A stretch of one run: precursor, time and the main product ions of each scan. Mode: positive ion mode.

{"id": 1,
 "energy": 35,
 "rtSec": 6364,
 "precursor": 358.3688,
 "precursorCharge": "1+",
 "mz_values": [340.3463,298.9019,337.6626],
 "intensity_values": [100,6,5]}

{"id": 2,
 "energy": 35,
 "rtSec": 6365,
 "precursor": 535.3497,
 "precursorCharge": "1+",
 "mz_values": [519.3187,281.0527,476.7713,267.1962,517.1116,518.5949,526.3640,507.1694,489.3781,460.7957],
 "intensity_values": [100,34,17,17,15,13,9,8,7,6]}

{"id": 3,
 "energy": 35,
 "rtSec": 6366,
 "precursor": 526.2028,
 "mz_values": [503.4357,419.3444,471.5767,466.4113,479.8434,467.2816,498.3060,509.2866,502.3875,495.3248],
 "intensity_values": [100,65,62,48,45,35,29,26,24,24]}

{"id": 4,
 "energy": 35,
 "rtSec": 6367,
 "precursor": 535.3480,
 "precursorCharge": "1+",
 "mz_values": [519.4146,281.0485,517.2036,476.8339,518.8123,267.0068,506.7626,476.0063,491.8279,520.5248],
 "intensity_values": [100,48,27,15,14,13,11,8,8,7]}

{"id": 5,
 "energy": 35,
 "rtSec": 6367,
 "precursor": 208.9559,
 "mz_values": [190.9373,193.0492],
 "intensity_values": [100,9]}

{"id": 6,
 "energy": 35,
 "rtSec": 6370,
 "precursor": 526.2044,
 "mz_values": [421.9291,517.0928,490.4523,506.0295,439.0443,445.4296,508.3251,357.8950,451.1971,507.7061],
 "intensity_values": [100,84,63,63,51,43,42,32,30,30]}

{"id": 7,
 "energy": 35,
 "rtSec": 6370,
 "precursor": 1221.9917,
 "mz_values": [1089.9497,1221.9949,989.8424,1091.0397,978.0237,877.9561,889.9283,990.9534,978.9801,778.1315],
 "intensity_values": [100,80,48,23,23,17,13,9,9,8]}

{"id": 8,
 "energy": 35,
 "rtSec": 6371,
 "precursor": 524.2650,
 "mz_values": [419.9661,288.1980,271.1070,453.2845,464.7960,477.7513,481.8439,463.8930,489.2901,417.9854],
 "intensity_values": [100,75,72,68,63,45,42,39,36,30]}

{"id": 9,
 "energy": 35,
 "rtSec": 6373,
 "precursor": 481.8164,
 "mz_values": [391.8733,422.9292,377.9294,463.8868,441.0015,437.0106,408.2348,466.7351,458.2547,437.8008],
 "intensity_values": [100,63,49,16,13,10,10,9,8,8]}

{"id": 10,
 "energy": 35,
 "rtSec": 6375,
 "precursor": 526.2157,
 "mz_values": [481.2406,396.2294,436.0742,508.2800,498.1259,271.8848,272.9919,479.9469,505.9722,507.6788],
 "intensity_values": [100,62,52,48,45,37,35,32,31,30]}

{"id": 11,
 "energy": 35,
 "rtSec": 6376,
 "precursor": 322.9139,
 "mz_values": [304.9873,304.1631,264.1936,263.0347,306.2743,175.0907],
 "intensity_values": [100,8,7,6,5,5]}

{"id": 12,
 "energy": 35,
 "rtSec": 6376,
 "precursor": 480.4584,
 "mz_values": [462.0797,435.7477,420.8817,419.1390,405.7907,465.9083,471.2885,389.9944,213.7628,415.8839],
 "intensity_values": [100,46,34,26,22,18,17,17,16,15]}

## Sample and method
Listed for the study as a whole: Petroselinum crispum, blank sample
MS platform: LTQ-FT (Thermo Fisher Scientific)
Sample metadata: treatment: greenhouse grown, 34S labeled; organism: Petroselinum crispum; cultivar: Paramount
Project: LC-MS analysis of parsley
